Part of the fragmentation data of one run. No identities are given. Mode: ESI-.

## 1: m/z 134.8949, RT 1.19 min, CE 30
134.8950[100]
96.3690[8]
40.1611[7]
59.0999[6]
40.3638[6]
67.2745[6]

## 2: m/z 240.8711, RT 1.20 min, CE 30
240.8710[100]
173.0459[31]
186.1054[16]
71.0985[15]

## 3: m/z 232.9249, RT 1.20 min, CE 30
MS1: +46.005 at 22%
232.9257[100]
133.9159[62]
119.0037[61]
89.0223[60]
78.0462[58]
157.1434[58]
77.9752[57]
99.0507[56]
115.0124[56]
60.0349[55]
63.9301[53]
146.0425[53]
223.9523[53]
89.8669[53]
58.0245[53]
103.8870[52]
84.9496[52]
213.7773[51]
92.0853[48]
66.9359[48]
107.0839[47]
211.0626[47]
214.9141[46]
52.9816[46]
94.9200[46]
67.0843[45]
81.0441[45]
94.9566[43]

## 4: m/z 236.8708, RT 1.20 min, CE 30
236.8705[100]
226.2287[31]
165.9683[30]
224.4445[28]
61.2126[27]
97.6799[27]
64.5241[25]

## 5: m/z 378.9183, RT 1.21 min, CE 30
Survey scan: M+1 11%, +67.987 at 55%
174.9559[100]
80.9865[80]
51.0632[79]
92.0440[78]

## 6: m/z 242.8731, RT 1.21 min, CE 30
242.8726[100]
174.9562[62]
85.4951[38]
60.7902[36]
67.6230[36]
52.8356[35]
54.9653[34]
81.5527[32]

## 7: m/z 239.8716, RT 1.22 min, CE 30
239.8722[100]
156.6410[35]
154.1205[32]
111.3810[31]
51.5692[30]
68.3755[30]
66.2717[30]
61.7836[25]

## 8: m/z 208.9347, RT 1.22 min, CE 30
61.0891[100]
143.0572[95]
100.0154[90]
86.1169[88]
114.9014[87]
79.0793[83]
203.8085[79]
195.9281[78]
78.8977[78]
160.0888[76]
60.0016[76]
53.0307[75]
151.9103[75]
119.9352[74]
143.1734[73]
143.8606[73]
65.0548[73]
48.9501[73]
153.0561[72]
172.0727[72]
80.0514[72]
86.9153[71]
195.8192[71]
167.0865[71]
50.0155[71]
66.9465[69]

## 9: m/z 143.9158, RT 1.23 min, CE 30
99.9261[100]
143.9165[26]
49.8201[13]
88.1986[13]
103.2729[11]
67.2899[10]

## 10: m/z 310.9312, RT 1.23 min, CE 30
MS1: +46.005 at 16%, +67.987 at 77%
174.9562[100]
158.1042[63]
114.2795[61]
73.2948[56]

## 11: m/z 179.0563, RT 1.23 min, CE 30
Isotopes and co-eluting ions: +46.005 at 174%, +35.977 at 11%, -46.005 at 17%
179.0587[100]
65.2265[86]
43.7445[77]
41.2846[72]

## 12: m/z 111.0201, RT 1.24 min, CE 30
111.0200[100]
41.9987[35]
77.2954[14]
86.1806[13]
79.8093[12]
40.2845[12]

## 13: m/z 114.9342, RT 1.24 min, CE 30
114.9343[100]
71.0504[5]
102.9887[5]
71.0141[4]
59.0138[3]
44.9983[2]
97.9316[2]
87.9235[2]

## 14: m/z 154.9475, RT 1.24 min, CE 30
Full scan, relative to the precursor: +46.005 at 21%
154.9480[100]
111.0198[38]
149.9881[35]
56.0869[35]
96.8795[32]
60.0035[29]

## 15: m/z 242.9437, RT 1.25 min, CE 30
174.9560[100]
146.9626[63]
58.3588[53]
66.6046[50]
67.7927[47]
54.8557[46]
139.2992[44]

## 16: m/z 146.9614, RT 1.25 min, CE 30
118.9667[100]
70.0617[86]
117.9274[86]
53.5661[80]
52.7256[77]
139.6116[74]
66.3346[71]

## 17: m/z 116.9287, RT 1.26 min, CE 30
116.9287[100]
99.9260[2]
73.0297[2]

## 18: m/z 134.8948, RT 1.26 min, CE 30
134.8950[100]
43.9142[7]
129.1299[7]
89.0601[6]
51.0547[6]

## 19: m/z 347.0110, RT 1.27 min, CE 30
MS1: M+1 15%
59.5865[100]
93.3834[84]
51.7994[82]
200.3377[79]

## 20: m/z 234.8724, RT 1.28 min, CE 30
234.8744[100]
126.6271[17]
96.1301[16]
80.3780[15]

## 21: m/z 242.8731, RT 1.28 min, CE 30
242.8723[100]
174.9565[32]
73.2795[25]
51.5399[23]
214.0402[22]
69.2762[21]

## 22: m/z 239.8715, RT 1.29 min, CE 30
239.8713[100]
204.0658[21]
56.0763[21]

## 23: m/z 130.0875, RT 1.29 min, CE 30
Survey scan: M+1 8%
130.0876[100]
64.4903[13]

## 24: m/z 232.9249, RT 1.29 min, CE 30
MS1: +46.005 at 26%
232.9249[100]
214.9142[52]
71.7754[37]
76.2662[35]
57.5828[35]
68.1344[34]
191.2908[34]
73.0111[33]
56.6844[31]

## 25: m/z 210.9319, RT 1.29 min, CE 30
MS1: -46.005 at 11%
207.9537[100]
49.2043[94]
122.3294[87]
78.8129[84]
147.9061[83]
170.2392[81]
68.6602[80]
134.0246[80]

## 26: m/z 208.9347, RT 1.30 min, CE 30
186.9063[100]
121.4079[95]
71.4890[94]
192.4889[89]
167.5753[85]
79.4568[85]
80.6581[83]

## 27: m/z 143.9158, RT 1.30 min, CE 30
99.9257[100]
143.9158[24]
100.0836[12]

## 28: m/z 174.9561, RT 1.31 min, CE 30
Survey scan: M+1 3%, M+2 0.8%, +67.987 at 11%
146.9614[100]
44.9983[20]
118.9666[9]
174.9563[9]
130.0594[9]
156.9436[7]
112.0488[6]
155.9479[5]

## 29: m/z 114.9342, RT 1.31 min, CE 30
114.9343[100]
102.9890[7]
71.0504[5]
71.0139[5]
59.0139[4]
44.9983[2]

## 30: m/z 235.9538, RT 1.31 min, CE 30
99.6287[100]
59.9314[87]
75.9805[87]
160.0084[84]
69.5491[83]
79.6040[80]

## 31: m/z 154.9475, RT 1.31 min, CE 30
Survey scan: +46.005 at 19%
154.9478[100]
111.0208[45]
98.3141[35]
64.1344[28]

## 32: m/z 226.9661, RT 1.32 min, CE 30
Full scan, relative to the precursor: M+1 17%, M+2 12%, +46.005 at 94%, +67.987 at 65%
158.9787[100]
130.9840[81]
137.2609[49]
58.0818[45]
54.6694[41]

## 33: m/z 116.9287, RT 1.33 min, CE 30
116.9287[100]
99.9260[2]
73.0296[2]

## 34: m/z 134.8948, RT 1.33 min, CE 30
134.8948[100]
127.9829[8]
46.9656[6]

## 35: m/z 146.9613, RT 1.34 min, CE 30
118.9666[100]
61.3214[51]
91.1951[49]
143.1089[49]

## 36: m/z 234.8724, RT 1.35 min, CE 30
234.8720[100]
64.2561[15]
108.5945[14]

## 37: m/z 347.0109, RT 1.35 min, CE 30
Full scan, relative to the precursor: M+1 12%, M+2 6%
234.7618[100]
111.8729[96]
192.4616[90]
188.7406[90]
276.6459[90]
79.5551[88]
72.9529[87]

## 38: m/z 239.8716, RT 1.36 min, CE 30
239.8711[100]
80.2609[18]
68.2491[18]
163.5073[18]
162.6890[16]
85.0406[15]
118.3847[15]

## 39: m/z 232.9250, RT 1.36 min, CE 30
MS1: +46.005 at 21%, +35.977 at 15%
232.9249[100]
105.9022[46]
165.2090[40]
199.1032[39]

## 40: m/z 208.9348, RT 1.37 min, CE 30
55.0522[100]
76.0469[96]
58.0192[93]
55.9664[91]

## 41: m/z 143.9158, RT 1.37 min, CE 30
99.9262[100]
143.9160[26]
66.4559[12]
49.2988[12]
72.5721[12]
72.5557[12]
69.4052[11]
60.5008[11]

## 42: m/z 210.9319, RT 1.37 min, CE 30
118.2417[100]
56.9188[97]
47.9298[92]

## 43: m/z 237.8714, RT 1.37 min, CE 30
237.8710[100]
54.0097[12]
54.9193[10]

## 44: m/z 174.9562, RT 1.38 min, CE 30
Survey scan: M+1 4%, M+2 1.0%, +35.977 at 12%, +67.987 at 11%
146.9615[100]
44.9983[21]
118.9665[10]
174.9555[8]
130.0596[8]
156.9434[6]
155.9476[6]
112.0486[5]
86.0330[3]

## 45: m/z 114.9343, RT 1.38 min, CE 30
114.9343[100]
102.9891[4]
71.0505[4]
71.0139[4]
59.0138[3]
59.9572[1]

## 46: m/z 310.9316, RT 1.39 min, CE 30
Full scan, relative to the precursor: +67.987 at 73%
174.9568[100]
65.8062[78]
67.7269[75]
117.5258[69]
93.2713[66]
104.8488[65]
52.7989[62]
87.4703[59]
80.5714[58]

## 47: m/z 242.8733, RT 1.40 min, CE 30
242.8733[100]
174.9563[28]
51.6048[17]
94.3440[17]
63.9579[15]

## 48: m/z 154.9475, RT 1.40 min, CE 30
154.9480[100]
111.0201[57]
102.1656[52]
102.8797[50]
101.7820[46]
54.1419[44]
123.6560[44]
119.6675[43]
77.6609[42]

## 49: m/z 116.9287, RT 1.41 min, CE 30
116.9287[100]
99.9258[2]
73.0297[1]

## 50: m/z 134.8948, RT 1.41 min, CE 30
134.8948[100]
51.9871[7]

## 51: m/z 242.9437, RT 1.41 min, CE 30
174.9570[100]
157.8304[74]
71.8838[63]

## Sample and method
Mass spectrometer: Thermo Orbitrap Exploris 120
Preparation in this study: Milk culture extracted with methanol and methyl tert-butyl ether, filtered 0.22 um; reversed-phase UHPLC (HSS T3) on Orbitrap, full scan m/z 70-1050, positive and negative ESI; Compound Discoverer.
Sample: group: thermophile; strain: isolate ER1; method: negative ion mode; material: sterilized milk culture; treatment: thermophilic isolate inoculated, 55 C for 48 hours
Dataset: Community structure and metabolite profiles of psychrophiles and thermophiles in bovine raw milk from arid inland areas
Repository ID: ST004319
